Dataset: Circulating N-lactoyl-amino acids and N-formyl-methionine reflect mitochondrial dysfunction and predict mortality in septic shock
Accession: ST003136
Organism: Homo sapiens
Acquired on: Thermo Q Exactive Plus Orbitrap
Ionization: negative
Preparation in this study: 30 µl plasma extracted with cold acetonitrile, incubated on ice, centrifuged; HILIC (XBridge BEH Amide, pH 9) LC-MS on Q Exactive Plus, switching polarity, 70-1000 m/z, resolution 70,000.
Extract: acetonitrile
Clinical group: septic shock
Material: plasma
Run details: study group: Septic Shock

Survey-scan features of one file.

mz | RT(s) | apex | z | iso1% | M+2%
161.046 | 119 | 1.9e5 | - | - | -
127.076 | 119 | 1.9e5 | - | - | -
163.051 | 119 | 1.1e5 | - | - | -
156.998 | 119 | 1.1e5 | - | - | -
122.025 | 119 | 8.5e4 | - | - | -
136.991 | 119 | 6.2e4 | - | - | -
78.818 | 119 | 5.7e4 | - | - | -
188.072 | 119 | 5.1e4 | - | - | -
453.086 | 120 | 3.1e5 | 1 | 23 | -
221.067 | 120 | 1.5e5 | - | - | -
353.126 | 120 | 1.5e5 | - | - | -
242.176 | 120 | 1.5e5 | - | - | -
533.203 | 120 | 8.6e4 | - | - | -
165.063 | 120 | 7.0e4 | - | - | -
209.014 | 120 | 5.8e4 | - | - | -
178.015 | 120 | 5.6e4 | - | - | -
353.261 | 120 | 5.6e4 | - | - | -
385.208 | 120 | 5.3e4 | - | - | -
352.945 | 122 | 2.8e5 | - | - | -
78.593 | 122 | 1.3e5 | - | - | -
353.203 | 122 | 1.0e5 | - | - | -
452.311 | 122 | 9.6e4 | - | - | -
391.022 | 122 | 7.1e4 | - | - | -
72.993 | 122 | 6.6e4 | - | - | -
439.181 | 122 | 5.7e4 | - | - | -
298.075 | 122 | 5.6e4 | - | - | -
95.014 | 122 | 5.6e4 | - | - | -
147.045 | 123 | 6.9e5 | 1 | 11 | -
119.050 | 123 | 2.7e5 | - | - | -
80.916 | 123 | 1.9e5 | - | - | -
117.019 | 123 | 1.2e5 | - | - | -
509.312 | 123 | 8.2e4 | - | - | -
527.210 | 123 | 7.8e4 | - | - | -
134.047 | 123 | 7.5e4 | - | - | -
195.066 | 123 | 6.1e4 | - | - | -
519.224 | 124 | 3.5e5 | 1 | 27 | -
125.036 | 124 | 1.7e5 | - | - | -
543.298 | 124 | 1.6e5 | - | - | -
200.129 | 124 | 6.7e4 | - | - | -
354.388 | 124 | 6.3e4 | - | - | -
801.374 | 124 | 6.1e4 | - | - | -
291.027 | 124 | 5.1e4 | - | - | -
447.206 | 125 | 6.3e5 | 1 | 25 | -
391.286 | 125 | 5.8e5 | 1 | 28 | -
354.183 | 125 | 1.6e5 | - | - | -
169.850 | 125 | 7.3e4 | - | - | -
93.035 | 126 | 4.2e5 | - | - | -
451.307 | 126 | 3.5e5 | - | - | -
180.038 | 126 | 1.5e5 | - | - | -
109.041 | 126 | 1.1e5 | - | - | -
165.063 | 126 | 9.8e4 | - | - | -
456.072 | 126 | 9.0e4 | - | - | -
111.009 | 126 | 7.3e4 | - | - | -
87.020 | 126 | 5.1e4 | - | - | -
115.004 | 128 | 6.4e5 | - | - | -
142.917 | 128 | 5.8e5 | - | - | -
127.040 | 128 | 4.6e5 | - | - | -
353.190 | 128 | 3.6e5 | - | - | -
353.387 | 128 | 2.8e5 | - | - | -
336.160 | 128 | 2.6e5 | - | - | -
75.009 | 128 | 2.2e5 | - | - | -
317.099 | 128 | 1.6e5 | - | - | -
716.318 | 128 | 1.4e5 | - | - | -
353.119 | 128 | 9.4e4 | - | - | -
433.393 | 128 | 9.3e4 | - | - | -
176.850 | 128 | 9.0e4 | - | - | -
121.075 | 128 | 8.6e4 | - | - | -
243.766 | 128 | 8.4e4 | - | - | -
353.209 | 128 | 8.1e4 | - | - | -
590.881 | 128 | 7.3e4 | - | - | -
156.001 | 128 | 5.3e4 | - | - | -
261.631 | 128 | 5.1e4 | - | - | -
151.040 | 129 | 8.3e5 | - | - | -
140.919 | 129 | 6.4e5 | - | - | -
182.825 | 129 | 5.3e5 | - | - | -
353.179 | 129 | 5.2e5 | - | - | -
356.169 | 129 | 4.6e5 | 1 | 12 | -
184.823 | 129 | 3.0e5 | - | - | -
180.827 | 129 | 2.9e5 | - | - | -
457.067 | 129 | 2.9e5 | - | - | -
435.117 | 129 | 2.5e5 | - | - | -
222.765 | 129 | 2.3e5 | - | - | -
331.131 | 129 | 1.9e5 | - | - | -
427.059 | 129 | 1.5e5 | - | - | -
337.005 | 129 | 1.4e5 | - | - | -
227.140 | 129 | 1.2e5 | - | - | -
198.799 | 129 | 1.1e5 | - | - | -
434.784 | 129 | 1.0e5 | - | - | -
255.160 | 129 | 9.8e4 | - | - | -
108.274 | 129 | 8.9e4 | - | - | -
108.773 | 129 | 8.7e4 | - | - | -
477.261 | 129 | 7.0e4 | - | - | -
167.852 | 129 | 6.2e4 | - | - | -
471.043 | 129 | 6.1e4 | - | - | -
226.761 | 129 | 5.6e4 | - | - | -
215.083 | 130 | 3.4e5 | 1 | 17 | -
339.002 | 130 | 1.4e5 | - | - | -
203.033 | 130 | 1.3e5 | - | - | -
371.172 | 130 | 8.6e4 | - | - | -
434.291 | 130 | 8.1e4 | - | - | -
455.176 | 130 | 7.5e4 | - | - | -
353.255 | 130 | 7.2e4 | - | - | -
160.843 | 130 | 7.0e4 | - | - | -
77.040 | 130 | 7.0e4 | - | - | -
303.682 | 130 | 6.5e4 | - | - | -
161.107 | 130 | 6.0e4 | - | - | -
200.797 | 130 | 5.6e4 | - | - | -
83.014 | 130 | 5.5e4 | - | - | -
142.917 | 131 | 5.3e5 | - | - | -
72.993 | 131 | 3.1e5 | - | - | -
71.014 | 131 | 2.3e5 | - | - | -
100.004 | 131 | 2.2e5 | - | - | -
224.763 | 131 | 2.0e5 | - | - | -
198.114 | 131 | 1.8e5 | - | - | -
555.350 | 131 | 1.2e5 | - | - | -
220.767 | 131 | 1.2e5 | - | - | -
353.236 | 131 | 1.2e5 | - | - | -
178.848 | 131 | 8.7e4 | - | - | -
353.093 | 131 | 6.7e4 | - | - | -
250.109 | 131 | 5.7e4 | - | - | -
353.216 | 131 | 5.3e4 | - | - | -
311.223 | 132 | 7.5e5 | 1 | 22 | -
352.941 | 132 | 3.8e5 | 1 | 22 | -
433.063 | 132 | 2.7e5 | - | - | -
232.976 | 132 | 2.3e5 | - | - | -
179.844 | 132 | 2.0e5 | - | - | -
230.978 | 132 | 1.8e5 | - | - | -
353.197 | 132 | 1.7e5 | - | - | -
432.789 | 132 | 1.0e5 | - | - | -
458.071 | 132 | 7.8e4 | - | - | -
152.043 | 132 | 7.7e4 | - | - | -
433.136 | 132 | 5.7e4 | - | - | -
449.082 | 133 | 6.7e5 | 1 | 19 | 94
262.070 | 133 | 4.1e5 | - | - | -
455.069 | 133 | 3.1e5 | - | - | -
715.315 | 133 | 3.1e5 | - | - | -
433.056 | 133 | 2.9e5 | - | - | -
435.054 | 133 | 2.7e5 | - | - | -
454.172 | 133 | 2.6e5 | - | - | -
181.842 | 133 | 2.1e5 | - | - | -
354.142 | 133 | 1.8e5 | - | - | -
215.010 | 133 | 1.5e5 | - | - | -
273.088 | 133 | 1.4e5 | - | - | -
121.025 | 133 | 1.4e5 | - | - | -
147.066 | 133 | 1.3e5 | - | - | -
257.078 | 133 | 1.3e5 | - | - | -
466.205 | 133 | 1.3e5 | - | - | -
179.071 | 133 | 1.2e5 | - | - | -
113.061 | 133 | 1.2e5 | - | - | -
449.255 | 133 | 1.0e5 | - | - | -
451.138 | 133 | 8.7e4 | - | - | -
345.155 | 133 | 8.4e4 | - | - | -
505.220 | 133 | 7.8e4 | - | - | -
467.155 | 133 | 7.8e4 | - | - | -
101.026 | 133 | 6.6e4 | - | - | -
183.139 | 133 | 6.4e4 | - | - | -
132.067 | 133 | 6.4e4 | - | - | -
473.041 | 133 | 6.4e4 | - | - | -
163.113 | 133 | 5.8e4 | - | - | -
374.255 | 133 | 5.6e4 | - | - | -
353.376 | 135 | 2.5e5 | 1 | 25 | -
255.621 | 135 | 1.5e5 | 2 | 33 | -
580.362 | 135 | 1.4e5 | - | - | -
582.378 | 135 | 1.3e5 | - | - | -
117.019 | 135 | 1.2e5 | - | - | -
173.036 | 135 | 1.1e5 | - | - | -
197.057 | 135 | 9.0e4 | - | - | -
382.065 | 135 | 7.0e4 | - | - | -
183.027 | 135 | 6.4e4 | - | - | -
135.971 | 135 | 6.2e4 | - | - | -
219.049 | 135 | 5.3e4 | - | - | -
167.035 | 135 | 5.2e4 | - | - | -
510.253 | 136 | 4.6e5 | 1 | 34 | -
111.020 | 136 | 4.3e5 | - | - | -
554.346 | 136 | 3.8e5 | - | - | -
267.124 | 136 | 3.5e5 | - | - | -
88.292 | 136 | 2.8e5 | - | - | -
437.143 | 136 | 2.1e5 | - | - | -
91.056 | 136 | 1.7e5 | - | - | -
175.025 | 136 | 1.7e5 | - | - | -
121.035 | 136 | 1.5e5 | - | - | -
714.318 | 136 | 9.6e4 | - | - | -
106.044 | 136 | 9.0e4 | - | - | -
194.057 | 136 | 8.9e4 | - | - | -
121.036 | 136 | 6.3e4 | - | - | -
354.194 | 136 | 5.9e4 | - | - | -
662.312 | 136 | 5.8e4 | - | - | -
353.184 | 137 | 8.2e5 | 1 | 22 | -
426.055 | 137 | 7.0e5 | - | - | -
132.075 | 137 | 6.4e5 | - | - | -
353.380 | 137 | 3.3e5 | 1 | 19 | -
435.163 | 137 | 3.1e5 | 1 | 24 | -
352.937 | 137 | 2.8e5 | - | - | -
135.045 | 137 | 1.5e5 | - | - | -
353.086 | 137 | 1.2e5 | - | - | -
221.118 | 137 | 1.1e5 | - | - | -
140.986 | 137 | 9.3e4 | - | - | -
864.422 | 137 | 8.2e4 | - | - | -
524.278 | 137 | 6.0e4 | - | - | -
115.015 | 137 | 5.9e4 | - | - | -
500.278 | 137 | 5.1e4 | - | - | -
78.595 | 138 | 4.9e5 | - | - | -
124.040 | 138 | 3.7e5 | - | - | -
465.704 | 138 | 3.1e5 | - | - | -
438.177 | 138 | 2.9e5 | 1 | 22 | -
729.311 | 138 | 2.6e5 | 1 | 43 | 16
199.134 | 138 | 2.4e5 | - | - | -
113.036 | 138 | 2.1e5 | - | - | -
825.410 | 138 | 2.0e5 | 1 | 46 | -
78.706 | 138 | 1.9e5 | - | - | -
370.136 | 138 | 1.4e5 | 2 | 60 | -
133.066 | 138 | 1.3e5 | - | - | -
521.251 | 138 | 1.2e5 | - | - | -
139.051 | 138 | 9.1e4 | - | - | -
158.090 | 138 | 8.0e4 | - | - | -
572.214 | 138 | 7.2e4 | - | - | -
105.038 | 138 | 7.1e4 | - | - | -
428.051 | 138 | 6.7e4 | - | - | -
537.331 | 138 | 6.1e4 | - | - | -
140.072 | 138 | 5.6e4 | - | - | -
780.222 | 138 | 5.4e4 | - | - | -
578.247 | 139 | 6.3e5 | 1 | 29 | 9
218.046 | 139 | 4.2e5 | - | - | -
167.083 | 139 | 3.2e5 | - | - | -
453.086 | 139 | 3.1e5 | 1 | 28 | -
558.234 | 139 | 9.4e4 | - | - | -
131.066 | 139 | 9.3e4 | - | - | -
457.172 | 139 | 7.9e4 | - | - | -
485.240 | 139 | 7.6e4 | - | - | -
172.142 | 139 | 6.4e4 | - | - | -
321.002 | 139 | 5.3e4 | - | - | -
239.079 | 140 | 1.8e5 | - | - | -
534.251 | 140 | 1.1e5 | - | - | -
578.347 | 140 | 9.2e4 | - | - | -
268.127 | 140 | 6.3e4 | - | - | -
221.067 | 140 | 5.4e4 | - | - | -
389.138 | 142 | 8.4e5 | 1 | 25 | 41
309.207 | 142 | 8.1e5 | 1 | 18 | -
723.324 | 142 | 6.3e5 | 1 | 38 | 11
480.310 | 142 | 1.5e5 | - | - | -
148.077 | 142 | 1.4e5 | - | - | -
351.145 | 142 | 1.3e5 | - | - | -
199.109 | 142 | 1.1e5 | - | - | -
411.120 | 142 | 8.3e4 | - | - | -
265.075 | 142 | 6.6e4 | - | - | -
158.061 | 142 | 6.2e4 | - | - | -
174.056 | 143 | 7.2e5 | 1 | 10 | -
130.066 | 143 | 4.7e5 | - | - | -
171.139 | 144 | 5.0e5 | - | - | -
478.294 | 144 | 1.0e5 | 1 | 30 | -
590.261 | 144 | 9.7e4 | - | - | -
127.001 | 144 | 8.0e4 | - | - | -
149.047 | 144 | 5.9e4 | - | - | -
181.054 | 145 | 1.7e5 | - | - | -
241.075 | 145 | 1.2e5 | - | - | -
160.040 | 145 | 1.1e5 | - | - | -
131.075 | 145 | 7.5e4 | - | - | -
106.042 | 145 | 5.9e4 | - | - | -
110.036 | 147 | 1.0e5 | - | - | -
168.042 | 147 | 8.2e4 | - | - | -
432.152 | 147 | 6.9e4 | - | - | -
226.049 | 147 | 5.9e4 | - | - | -
169.123 | 148 | 7.1e5 | - | - | -
134.895 | 148 | 3.6e5 | - | - | -
96.970 | 149 | 1.6e5 | - | - | -
194.046 | 150 | 2.6e5 | - | - | -
145.051 | 151 | 7.3e5 | - | - | -
85.066 | 151 | 4.1e5 | - | - | -
600.229 | 151 | 3.2e5 | 1 | 34 | -
657.332 | 151 | 2.5e5 | 1 | 49 | -
249.063 | 151 | 1.7e5 | - | - | -
181.018 | 151 | 1.5e5 | - | - | -
99.007 | 151 | 1.5e5 | - | - | -
473.701 | 151 | 1.3e5 | - | - | -
176.984 | 151 | 1.2e5 | - | - | -
427.180 | 151 | 1.2e5 | - | - | -
170.127 | 151 | 8.3e4 | - | - | -
181.010 | 151 | 8.1e4 | - | - | -
79.957 | 151 | 8.0e4 | - | - | -
451.159 | 151 | 7.0e4 | - | - | -
469.227 | 153 | 1.0e6 | 1 | 26 | -
145.087 | 153 | 9.6e5 | - | - | -
165.042 | 153 | 9.1e5 | - | - | -
119.017 | 153 | 6.8e5 | - | - | -
183.103 | 153 | 6.3e5 | - | - | -
213.086 | 153 | 6.0e5 | 2 | 33 | -
113.024 | 153 | 5.1e5 | - | - | -
203.129 | 153 | 4.3e5 | - | - | -
510.253 | 153 | 4.3e5 | - | - | -
256.629 | 153 | 4.2e5 | 2 | 52 | -
76.970 | 153 | 3.7e5 | - | - | -
465.322 | 153 | 3.2e5 | 1 | 29 | -
152.072 | 153 | 2.7e5 | - | - | -
184.000 | 153 | 2.5e5 | - | - | -
175.985 | 153 | 2.3e5 | - | - | -
293.176 | 153 | 2.2e5 | - | - | -
196.994 | 153 | 2.0e5 | - | - | -
174.044 | 153 | 2.0e5 | - | - | -
343.140 | 153 | 1.8e5 | - | - | -
493.224 | 153 | 1.7e5 | - | - | -
154.947 | 153 | 1.7e5 | - | - | -
452.279 | 153 | 1.6e5 | - | - | -
530.310 | 153 | 1.6e5 | - | - | -
163.043 | 153 | 1.4e5 | - | - | -
173.958 | 153 | 1.4e5 | - | - | -
168.067 | 153 | 1.3e5 | - | - | -
95.981 | 153 | 1.2e5 | - | - | -
227.067 | 153 | 1.2e5 | - | - | -
195.066 | 153 | 1.2e5 | - | - | -
231.160 | 153 | 1.1e5 | - | - | -
297.207 | 153 | 1.1e5 | - | - | -
470.289 | 153 | 1.1e5 | - | - | -
143.083 | 153 | 1.1e5 | - | - | -
159.066 | 153 | 1.1e5 | - | - | -
729.841 | 153 | 1.0e5 | - | - | -
243.161 | 153 | 9.7e4 | - | - | -
171.066 | 153 | 9.5e4 | - | - | -
232.979 | 153 | 9.1e4 | - | - | -
150.056 | 153 | 9.0e4 | - | - | -
156.001 | 153 | 8.7e4 | - | - | -
317.115 | 153 | 8.4e4 | - | - | -
258.044 | 153 | 8.1e4 | - | - | -
333.146 | 153 | 8.0e4 | - | - | -
180.067 | 153 | 7.4e4 | - | - | -
425.292 | 153 | 7.4e4 | - | - | -
125.024 | 153 | 6.3e4 | - | - | -
187.061 | 153 | 6.2e4 | - | - | -
253.135 | 153 | 6.2e4 | - | - | -
83.025 | 154 | 9.2e5 | - | - | -
185.118 | 154 | 8.1e5 | 1 | 12 | -
103.004 | 154 | 8.0e5 | - | - | -
295.112 | 154 | 7.5e5 | 2 | 27 | -
181.087 | 154 | 7.0e5 | 1 | 14 | -
283.264 | 154 | 6.7e5 | 1 | 25 | -
275.104 | 154 | 6.6e5 | 1 | 16 | -
281.249 | 154 | 6.0e5 | 1 | 22 | -
265.145 | 154 | 5.8e5 | 1 | 24 | -
209.046 | 154 | 5.8e5 | - | - | -
336.160 | 154 | 5.5e5 | 2 | 40 | -
283.109 | 154 | 5.0e5 | 1 | 19 | -
307.191 | 154 | 4.1e5 | 1 | 24 | -
150.031 | 154 | 4.1e5 | - | - | -
227.129 | 154 | 3.7e5 | - | - | -
253.615 | 154 | 3.7e5 | 2 | 38 | -
191.075 | 154 | 2.9e5 | - | - | -
263.628 | 154 | 2.8e5 | 2 | 40 | -
319.140 | 154 | 2.7e5 | - | - | -
181.051 | 154 | 2.6e5 | - | - | -
229.145 | 154 | 2.6e5 | - | - | -
263.131 | 154 | 2.5e5 | - | - | -
173.118 | 154 | 2.4e5 | - | - | -
261.612 | 154 | 2.4e5 | - | - | -
294.131 | 154 | 2.2e5 | - | - | -
343.149 | 154 | 2.0e5 | - | - | -
117.929 | 154 | 1.9e5 | - | - | -
234.110 | 154 | 1.8e5 | - | - | -
141.092 | 154 | 1.7e5 | - | - | -
232.925 | 154 | 1.7e5 | - | - | -
215.083 | 154 | 1.5e5 | - | - | -
143.071 | 154 | 1.4e5 | - | - | -
197.082 | 154 | 1.3e5 | - | - | -
106.059 | 154 | 1.3e5 | - | - | -
108.022 | 154 | 1.3e5 | - | - | -
290.104 | 154 | 1.2e5 | - | - | -
656.273 | 154 | 1.2e5 | - | - | -
72.157 | 154 | 1.1e5 | - | - | -
447.206 | 154 | 1.1e5 | - | - | -
392.212 | 154 | 1.1e5 | - | - | -
195.115 | 154 | 1.1e5 | - | - | -
527.269 | 154 | 1.0e5 | - | - | -
140.010 | 154 | 8.2e4 | - | - | -
259.040 | 154 | 7.8e4 | - | - | -
271.145 | 154 | 7.6e4 | - | - | -
335.152 | 154 | 7.6e4 | - | - | -
169.051 | 154 | 6.1e4 | - | - | -
367.140 | 155 | 9.1e5 | 1 | 19 | -
172.098 | 155 | 7.6e5 | - | - | -
201.113 | 155 | 7.3e5 | 1 | 13 | 18
444.276 | 155 | 6.8e5 | 1 | 28 | -
315.136 | 155 | 5.5e5 | 2 | 27 | -
305.161 | 155 | 5.4e5 | - | - | -
498.290 | 155 | 3.7e5 | - | - | -
280.622 | 155 | 3.7e5 | - | - | -
448.333 | 155 | 3.6e5 | - | - | -
179.035 | 155 | 3.1e5 | - | - | -
315.042 | 155 | 2.8e5 | - | - | -
88.004 | 155 | 2.7e5 | - | - | -
469.172 | 155 | 2.6e5 | 1 | 32 | -
175.025 | 155 | 2.6e5 | - | - | -
499.292 | 155 | 2.4e5 | - | - | -
221.084 | 155 | 2.3e5 | - | - | -
142.100 | 155 | 2.2e5 | - | - | -
341.124 | 155 | 2.1e5 | - | - | -
93.010 | 155 | 2.0e5 | - | - | -
127.999 | 155 | 2.0e5 | - | - | -
256.237 | 155 | 1.9e5 | - | - | -
187.098 | 155 | 1.8e5 | - | - | -
357.183 | 155 | 1.8e5 | - | - | -
269.140 | 155 | 1.8e5 | - | - | -
167.108 | 155 | 1.7e5 | - | - | -
